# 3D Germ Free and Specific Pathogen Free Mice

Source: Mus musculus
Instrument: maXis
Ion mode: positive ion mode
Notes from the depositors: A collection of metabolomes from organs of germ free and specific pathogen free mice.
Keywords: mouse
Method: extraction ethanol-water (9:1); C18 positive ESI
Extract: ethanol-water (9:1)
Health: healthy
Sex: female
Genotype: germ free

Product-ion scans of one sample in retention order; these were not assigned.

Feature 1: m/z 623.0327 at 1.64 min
203.057 100
354.290 100
383.904 100
125.992 95
604.107 94
414.046 92
535.014 91
393.975 89
208.965 85
189.967 83
559.016 77
448.888 75
469.848 75
191.973 72
454.948 69
540.005 69
620.684 69
312.776 68
404.972 68
476.876 68
365.100 66
365.015 63

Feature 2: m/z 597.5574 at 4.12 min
221.130 100
129.106 29
331.157 29
136.087 22
474.259 22
506.212 21
69.022 20
160.077 20
415.719 20
176.110 19
221.161 19
536.262 19
513.758 18
331.200 18
532.438 18
234.143 18
284.151 17
201.127 17
373.234 17
363.968 17
314.205 17
502.939 17

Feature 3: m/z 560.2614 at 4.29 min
560.259 100
275.179 18
426.221 17
519.301 17
120.082 17
194.942 17
219.108 16
267.221 16
337.250 16
223.095 15
510.209 15
136.951 15
170.121 14
212.138 13
239.181 13
262.131 13
313.160 13
347.217 13
539.244 13
202.092 13
477.541 13
518.147 13

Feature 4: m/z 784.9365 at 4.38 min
480.279 100
538.277 62
498.288 29
539.283 29
481.278 29
462.264 24
481.367 16
516.295 15
520.264 13
540.283 13
463.281 12
464.271 12
500.277 11
142.092 11
536.270 11
438.692 10
533.325 10
482.274 10
51.944 9
356.205 8
377.045 8
126.029 8

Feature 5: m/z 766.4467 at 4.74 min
462.267 100
498.288 95
480.278 87
516.299 62
463.271 38
499.289 29
464.280 25
517.299 21
481.281 19
337.256 19
482.281 15
483.282 10
126.028 9
500.282 8
465.281 7
338.250 7
498.346 7
481.336 7
538.280 7
501.278 6
462.331 6
237.161 6

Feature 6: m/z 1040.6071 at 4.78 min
1031.589 100
533.318 39
1032.580 30
480.278 29
516.299 29
462.267 20
498.283 20
517.290 16
1033.592 16
538.283 15
540.278 15
482.285 14
375.133 13
465.284 13
463.279 12
518.298 12
1030.440 12
494.911 11
516.356 11
1004.526 11
584.251 11
500.285 11

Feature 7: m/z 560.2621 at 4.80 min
560.261 100
184.075 35
462.269 28
396.263 14
558.238 14
87.048 14
130.075 14
554.251 13
241.114 13
150.007 12
246.118 12
243.097 12
480.277 12
213.167 12
104.113 11
193.117 11
311.126 11
464.272 11
159.109 11
408.938 11
432.738 11
543.271 11

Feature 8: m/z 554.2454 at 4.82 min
554.246 100
148.003 19
413.256 15
520.267 14
502.266 12
219.753 12
177.031 11
240.038 11
500.205 11
372.262 11
377.280 10
309.103 10
474.128 10
255.175 10
237.078 10
183.126 10
309.001 10
337.255 9
388.059 9
412.289 9
397.982 9
485.255 9

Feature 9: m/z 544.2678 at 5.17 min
544.268 100
184.074 24
208.061 17
293.171 17
123.124 16
413.293 16
526.232 16
502.217 15
99.108 14
411.326 14
373.268 14
528.346 13
541.272 13
381.144 13
462.285 13
203.150 13
465.289 13
125.004 12
341.250 12
497.564 12
334.113 12
390.904 12

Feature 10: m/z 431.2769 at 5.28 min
431.276 100
147.119 16
180.155 11
185.136 9
173.130 9
181.149 9
359.250 9
123.045 9
149.139 9
145.106 8
281.183 8
214.071 8
318.799 8
332.193 8
429.168 8
230.067 8
61.983 8
303.692 8
216.141 8
357.718 8
213.124 8
385.155 7

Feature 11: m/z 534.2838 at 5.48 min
184.075 100
185.077 19
125.004 14
166.064 12
157.090 12
310.951 11
134.107 11
125.031 11
273.207 11
336.005 11
203.113 11
239.170 11
175.119 11
379.144 11
221.114 10
155.022 10
300.073 10
295.791 10
369.029 10
276.840 9
327.022 9
265.175 9

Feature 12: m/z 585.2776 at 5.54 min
184.075 100
585.276 74
125.008 18
420.128 15
165.100 15
244.754 15
185.080 15
134.863 14
285.184 14
487.310 14
117.073 14
169.106 14
173.097 13
222.887 13
89.065 13
338.000 12
154.137 12
349.826 12
133.098 12
186.078 11
549.250 11
263.162 11

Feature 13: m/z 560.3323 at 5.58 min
184.075 100
185.079 42
146.979 30
395.323 22
119.054 18
345.146 17
81.074 16
187.126 15
249.137 15
135.085 15
252.164 15
367.172 15
368.812 15
282.178 15
278.079 14
422.172 14
478.893 14
499.193 14
216.114 14
109.066 14
405.080 14
419.314 14

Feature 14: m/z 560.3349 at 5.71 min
184.075 100
104.112 18
85.074 16
554.654 14
279.160 14
119.093 14
146.091 14
183.145 14
311.154 13
175.820 13
340.193 13
193.980 13
241.126 13
282.081 13
187.115 12
502.199 12
91.057 12
131.090 12
192.146 12
198.113 12
371.431 12
540.278 12

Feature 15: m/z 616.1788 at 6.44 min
616.176 100
527.211 40
557.159 37
337.272 32
614.188 27
303.200 20
184.078 17
473.207 16
335.127 16
265.012 15
110.140 15
142.057 15
335.217 14
175.148 14
99.088 13
228.974 13
258.236 13
92.036 12
175.111 12
167.999 12
173.027 12
336.232 12

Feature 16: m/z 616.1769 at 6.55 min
616.177 100
557.161 28
558.164 18
559.166 7
614.183 7
184.075 4
543.134 3
558.251 3
544.150 2
240.100 2
607.773 2
104.117 2
303.225 2
555.162 2
313.274 2
535.530 2
601.161 2
385.343 2
392.793 2
524.651 2
545.136 2
496.075 2

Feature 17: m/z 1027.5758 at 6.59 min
526.292 100
502.291 56
520.337 31
527.293 27
521.344 26
385.272 21
503.298 15
361.273 14
184.099 11
522.341 10
508.285 9
543.312 9
509.285 9
542.319 9
524.268 7
484.282 7
485.283 6
526.367 6
354.281 6
590.328 5
386.274 5
504.303 5

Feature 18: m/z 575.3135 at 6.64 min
313.274 100
314.278 27
155.014 17
86.102 4
537.276 4
243.022 4
239.238 4
394.236 4
393.241 4
335.078 4
555.298 4
315.277 4
538.278 4
240.243 3
317.068 3
401.295 3
206.119 3
257.246 3
239.303 3
526.334 3
387.287 3
81.036 3

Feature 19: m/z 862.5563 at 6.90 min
544.336 100
545.341 35
485.265 21
104.112 18
549.373 16
546.335 12
529.119 11
184.082 10
412.985 10
434.664 10
537.722 10
518.323 9
461.665 9
235.078 9
486.410 9
550.296 9
521.874 8
123.120 8
423.338 8
429.165 8
658.277 8
184.101 8

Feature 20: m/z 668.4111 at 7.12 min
184.074 100
319.218 19
349.234 18
104.115 15
617.178 14
313.276 14
328.969 14
453.237 13
244.904 13
166.090 12
248.109 12
319.175 11
345.264 11
349.198 11
295.200 11
124.997 11
431.251 11
227.059 11
369.178 11
129.115 11
304.185 11
123.043 10

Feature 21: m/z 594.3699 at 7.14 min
184.076 100
453.321 17
594.373 16
184.105 14
125.102 13
92.965 13
125.002 12
231.090 12
480.268 12
103.044 12
465.224 12
289.270 12
292.185 12
323.216 12
123.119 11
146.986 11
164.110 11
317.214 11
353.285 11
86.103 11
185.078 11
87.967 10

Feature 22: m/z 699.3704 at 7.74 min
439.343 100
184.075 16
344.187 12
355.220 11
440.354 11
441.346 10
367.252 10
415.257 10
227.206 10
277.132 9
355.118 9
401.189 9
153.171 9
284.885 9
441.415 9
361.246 9
417.184 9
184.112 8
266.874 8
463.335 8
99.047 8
179.047 8

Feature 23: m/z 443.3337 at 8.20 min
443.334 100
101.067 16
55.047 15
136.087 15
109.102 12
122.107 12
121.062 11
159.125 11
185.074 11
249.131 11
304.005 11
364.328 11
235.154 10
313.255 10
317.204 10
347.243 10
129.032 10
243.093 10
316.171 10
346.237 10
142.951 10
124.997 9

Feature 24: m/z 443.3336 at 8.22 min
443.335 100
123.120 21
136.077 14
164.931 13
331.226 11
182.089 9
52.990 9
303.149 9
88.915 9
165.046 8
279.124 8
164.156 8
184.073 8
93.076 8
229.961 8
123.082 7
202.075 7
107.052 7
209.115 7
259.054 7
295.138 7
359.250 7

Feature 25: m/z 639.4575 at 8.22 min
331.225 100
332.226 27
361.269 16
369.239 14
343.215 14
453.411 13
164.934 13
464.341 12
356.249 12
415.682 11
133.087 11
304.226 11
372.220 11
333.185 11
355.230 11
283.262 11
367.187 11
229.016 10
184.077 10
181.157 10
298.852 10
317.183 10

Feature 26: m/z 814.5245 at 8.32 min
184.075 100
637.474 18
655.491 17
104.113 16
334.269 15
656.508 15
97.073 14
435.306 14
673.508 14
259.131 13
491.217 13
116.086 12
506.346 12
751.382 12
535.305 12
629.544 12
164.034 12
448.346 12
185.076 11
289.206 11
703.559 11
324.206 11

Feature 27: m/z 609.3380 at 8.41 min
609.333 100
184.098 20
385.280 15
302.153 14
348.967 12
139.155 12
307.264 12
140.069 12
221.090 12
335.221 11
197.054 11
277.194 11
278.838 11
271.135 11
359.220 11
124.937 11
238.964 11
449.238 11
164.935 10
332.227 10
164.184 10
301.149 10

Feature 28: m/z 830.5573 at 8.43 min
184.075 100
185.080 16
164.933 11
396.877 10
428.967 9
689.634 9
690.652 9
339.281 9
362.063 8
119.089 8
182.004 8
184.113 8
95.054 8
688.470 8
775.304 8
828.640 8
792.523 8
213.112 8
684.289 8
204.914 7
303.142 7
406.057 7

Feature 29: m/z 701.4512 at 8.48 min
373.212 100
184.076 55
374.217 37
327.228 14
371.257 9
164.929 8
294.217 6
359.130 6
180.879 5
261.155 5
203.105 5
373.141 5
419.319 5
601.345 5
614.105 5
99.122 5
375.112 5
374.167 5
269.243 5
357.008 5
375.256 5
606.557 5

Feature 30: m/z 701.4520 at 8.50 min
184.074 100
373.216 56
327.225 34
349.263 17
351.244 17
355.227 16
85.037 15
353.278 15
140.078 14
349.239 14
373.275 13
374.216 13
363.342 13
435.235 12
98.900 12
242.873 12
469.896 12
387.222 11
701.456 11
331.252 11
377.271 11
238.080 11

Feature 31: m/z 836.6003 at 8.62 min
184.075 100
836.596 28
678.470 12
801.583 11
117.097 11
371.174 11
104.109 10
86.101 10
101.063 10
535.451 9
303.724 9
432.234 9
517.391 9
55.053 9
237.167 9
834.562 9
233.083 9
581.425 9
832.655 9
181.197 9
649.472 9
167.062 8

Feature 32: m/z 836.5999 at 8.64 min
184.075 100
836.592 10
654.471 7
185.078 6
499.228 6
777.462 6
718.493 5
820.536 5
183.837 5
140.067 5
323.294 5
653.479 5
818.540 5
834.586 5
95.087 5
778.458 5
186.111 4
125.002 4
325.166 4
427.264 4
589.351 4
819.607 4

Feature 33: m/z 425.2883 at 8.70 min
425.287 100
119.095 15
134.965 15
156.978 14
153.051 14
189.024 14
152.999 14
131.088 13
243.103 13
142.941 13
371.328 13
173.087 13
324.329 13
123.118 12
215.043 12
408.319 12
209.193 12
259.281 12
275.991 12
323.223 12
325.324 12
143.058 12

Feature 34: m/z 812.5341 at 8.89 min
184.075 100
185.076 16
628.534 11
433.330 10
673.519 10
669.464 9
313.268 8
397.284 8
675.534 7
184.001 7
627.531 7
147.121 7
135.125 7
273.178 7
543.132 7
808.595 7
756.495 6
590.273 6
469.190 6
321.196 6
464.345 6
186.075 6

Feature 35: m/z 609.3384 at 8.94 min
609.344 100
355.071 21
332.255 20
137.021 17
244.789 17
123.047 16
140.082 16
184.077 15
429.293 15
247.061 15
254.858 15
433.231 15
229.127 14
304.150 14
212.144 14
335.298 14
333.270 13
510.250 13
253.799 13
309.219 13
351.179 13
124.086 13

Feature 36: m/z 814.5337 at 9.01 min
184.076 100
629.481 23
185.077 19
812.538 19
627.530 14
753.464 13
313.272 12
754.467 12
95.091 11
187.154 10
814.538 10
203.074 9
265.110 9
279.164 9
559.447 9
672.497 9
107.017 8
164.032 8
361.271 8
184.004 8
153.053 8
795.537 8

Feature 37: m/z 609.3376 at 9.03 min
609.342 100
221.087 14
310.243 14
176.067 12
293.161 10
351.216 10
327.302 10
459.301 9
541.263 9
177.013 9
197.088 9
205.136 9
291.119 9
335.139 9
283.110 9
335.236 9
359.205 9
570.406 9
607.326 9
297.877 8
351.259 8
149.112 8

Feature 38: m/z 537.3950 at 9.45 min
537.391 100
535.329 17
268.301 17
279.197 16
427.153 15
535.367 14
126.084 14
133.107 13
174.990 13
245.118 13
264.272 13
407.171 13
363.156 13
495.256 13
495.446 12
257.179 12
418.069 12
493.332 12
491.330 12
497.275 11
61.903 11
130.043 11

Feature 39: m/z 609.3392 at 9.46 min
609.338 100
496.548 15
538.805 13
329.214 13
223.095 13
341.040 13
213.042 13
299.219 13
107.086 13
332.247 13
297.208 12
184.077 12
271.113 12
407.271 11
237.109 11
253.099 11
264.172 11
353.285 11
359.212 11
444.385 11
468.393 11
331.188 11

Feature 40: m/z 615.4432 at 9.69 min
615.442 100
183.064 7
613.494 7
194.016 7
171.065 6
331.132 6
263.145 6
350.205 6
232.055 6
338.164 6
311.289 6
322.247 6
437.023 6
312.292 6
337.112 6
144.120 5
308.247 5
321.248 5
335.246 5
184.101 5
373.302 5
276.086 5

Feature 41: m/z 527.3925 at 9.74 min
527.393 100
525.291 20
507.429 18
323.165 16
109.106 15
182.087 15
196.926 15
143.004 15
283.277 15
283.314 13
309.158 13
383.336 13
485.349 12
139.078 12
151.097 12
302.250 12
353.192 12
143.026 12
211.147 12
169.098 12
375.287 12
507.401 12

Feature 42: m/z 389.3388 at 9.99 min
149.025 100
124.057 15
113.099 15
192.116 15
265.153 14
150.025 14
257.116 14
226.131 14
101.061 13
231.178 11
314.174 11
254.043 11
123.100 11
324.328 11
328.195 11
194.152 10
233.198 10
233.220 10
387.322 10
333.158 10
217.083 9
345.305 9

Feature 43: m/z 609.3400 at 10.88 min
609.341 100
282.314 35
264.186 17
607.489 17
607.428 16
229.142 15
240.997 15
283.316 15
144.116 15
553.302 15
177.161 14
312.295 14
309.334 13
320.242 13
89.063 13
402.333 13
591.423 13
213.106 13
164.939 12
325.177 12
521.601 12
148.989 12

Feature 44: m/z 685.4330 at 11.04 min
685.429 100
180.112 14
479.271 14
439.187 13
141.070 13
205.186 13
280.157 12
309.172 12
499.204 12
279.113 12
419.248 12
293.205 11
383.203 11
253.105 11
281.166 11
125.086 11
257.211 11
359.024 11
274.105 11
462.043 11
497.263 11
640.585 11

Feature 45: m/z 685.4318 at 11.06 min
685.434 100
89.071 16
683.430 15
416.330 14
98.038 14
218.090 12
245.167 12
386.399 12
405.339 12
606.443 12
277.302 11
217.026 11
553.276 11
628.362 11
665.453 11
682.560 11
124.092 10
426.351 10
133.088 10
170.966 10
271.114 10
328.990 10

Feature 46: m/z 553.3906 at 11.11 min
313.182 100
550.625 94
551.634 61
254.285 42
282.314 28
553.393 28
263.195 28
464.515 26
314.193 24
314.183 23
551.249 21
551.349 21
125.102 20
312.176 19
315.180 18
296.150 17
311.141 17
314.314 17
321.239 17
151.149 16
159.005 16
516.470 16

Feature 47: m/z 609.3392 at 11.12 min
609.339 100
261.228 22
471.342 18
175.109 16
282.318 14
417.196 13
283.324 12
520.578 12
524.273 12
283.351 12
155.119 12
212.037 12
379.063 12
371.228 12
166.098 11
232.040 11
299.258 11
323.906 11
562.387 11
138.070 11
313.181 11
216.144 10

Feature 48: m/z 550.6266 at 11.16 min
550.622 100
313.182 70
282.313 32
268.300 26
254.282 22
155.158 17
503.478 16
123.051 15
174.168 14
265.042 14
481.278 14
436.476 14
141.130 13
187.001 13
272.915 13
158.071 13
391.179 13
254.245 13
303.145 13
496.239 13
242.845 12
333.157 12

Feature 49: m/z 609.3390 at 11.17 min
609.340 100
282.315 35
606.690 20
553.389 19
607.327 19
282.274 18
521.586 16
285.066 15
475.432 15
437.111 15
607.374 15
225.095 14
121.101 13
279.157 13
171.123 13
316.182 13
135.006 12
254.290 12
374.063 12
471.229 12
554.387 12
323.137 12

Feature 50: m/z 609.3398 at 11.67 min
282.316 100
609.339 65
520.586 35
268.305 22
218.899 16
157.138 15
217.077 14
553.489 14
235.062 14
150.063 14
149.081 13
254.280 13
432.991 13
230.016 13
308.331 13
414.124 13
156.951 12
166.942 12
533.411 12
606.685 12
239.198 12
120.988 11

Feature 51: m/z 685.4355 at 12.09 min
685.438 100
683.591 29
167.137 21
343.223 20
439.192 18
221.004 17
123.045 17
349.224 17
389.023 17
536.330 16
219.220 16
357.140 16
197.060 15
226.948 15
466.271 15
646.734 15
152.083 15
287.164 15
664.594 15
248.115 15
319.165 15
352.150 14

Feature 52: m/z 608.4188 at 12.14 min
608.419 100
283.320 29
169.036 19
520.592 18
605.344 17
153.161 16
193.092 16
274.754 16
337.197 15
89.065 15
299.316 15
309.176 15
398.180 14
235.032 14
161.872 14
571.464 14
302.035 13
279.190 13
282.316 13
443.049 13
543.443 13
207.096 13

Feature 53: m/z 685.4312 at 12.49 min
685.434 100
359.029 22
683.621 16
285.965 15
299.019 15
546.392 14
124.086 13
321.134 13
429.096 13
496.281 13
411.195 12
222.089 12
149.057 12
430.082 12
341.021 11
432.075 11
333.120 11
316.187 10
413.301 10
554.994 10
181.082 10
199.000 10

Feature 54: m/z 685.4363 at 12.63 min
685.435 100
682.519 20
609.400 17
302.261 15
331.137 15
683.451 15
252.971 15
683.623 15
177.172 14
429.166 14
209.084 13
223.132 13
445.284 13
151.156 13
647.829 13
586.504 12
219.271 12
639.593 12
248.993 12
269.277 12
415.194 12
347.007 12

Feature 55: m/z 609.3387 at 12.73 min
282.316 100
609.339 89
520.584 33
283.319 31
521.585 25
607.694 24
607.410 23
137.067 21
254.288 19
359.190 19
329.218 19
295.261 18
80.950 17
216.922 17
135.085 17
345.172 17
607.489 17
516.433 16
551.274 16
76.022 16
404.180 16
371.174 16

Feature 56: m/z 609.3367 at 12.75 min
609.339 100
282.315 82
492.546 23
254.284 21
238.117 21
291.191 20
351.207 20
518.455 20
282.833 19
541.620 18
125.149 17
250.045 17
283.318 17
478.533 17
578.663 16
335.291 16
402.209 16
454.500 16
546.437 16
191.030 16
333.329 16
440.189 16

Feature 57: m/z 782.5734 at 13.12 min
184.077 100
164.015 20
782.564 18
185.080 16
645.488 12
146.986 11
124.091 9
599.496 9
780.539 8
86.104 7
285.803 7
315.014 7
210.111 7
515.209 6
743.461 6
419.975 6
457.765 6
646.485 6
434.093 6
521.270 6
107.971 5
310.889 5

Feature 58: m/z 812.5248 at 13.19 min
184.077 100
812.530 35
809.486 31
120.974 30
808.483 25
673.518 23
185.075 18
671.511 18
649.520 17
810.522 16
769.483 16
627.539 15
164.008 15
133.092 14
270.980 14
629.549 13
164.029 12
365.035 11
186.076 11
482.219 11
810.498 11
62.910 10

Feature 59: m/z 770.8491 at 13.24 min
627.531 100
628.536 46
226.953 42
184.076 38
341.308 32
203.191 24
158.093 21
177.116 21
252.878 21
342.307 20
626.519 19
629.534 19
221.149 18
119.086 16
344.873 16
129.072 16
205.161 16
144.075 15
232.131 15
158.966 14
227.196 14
349.956 14

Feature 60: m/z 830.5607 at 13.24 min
184.075 100
830.569 47
362.927 25
488.884 25
828.537 23
370.225 22
202.100 21
827.532 20
189.130 20
624.841 20
376.709 20
509.917 20
771.503 19
318.969 19
185.078 18
247.120 18
497.829 17
184.023 17
93.003 17
294.931 17
252.076 16
209.109 16

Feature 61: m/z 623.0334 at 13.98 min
540.008 100
623.035 99
531.462 65
430.884 56
299.034 49
448.742 49
476.014 49
404.473 48
486.813 48
523.309 48
539.304 48
554.786 48
560.696 47
544.830 46
347.888 45
226.122 44
418.850 44
598.770 44
417.846 42
329.951 41
456.829 41
519.836 41
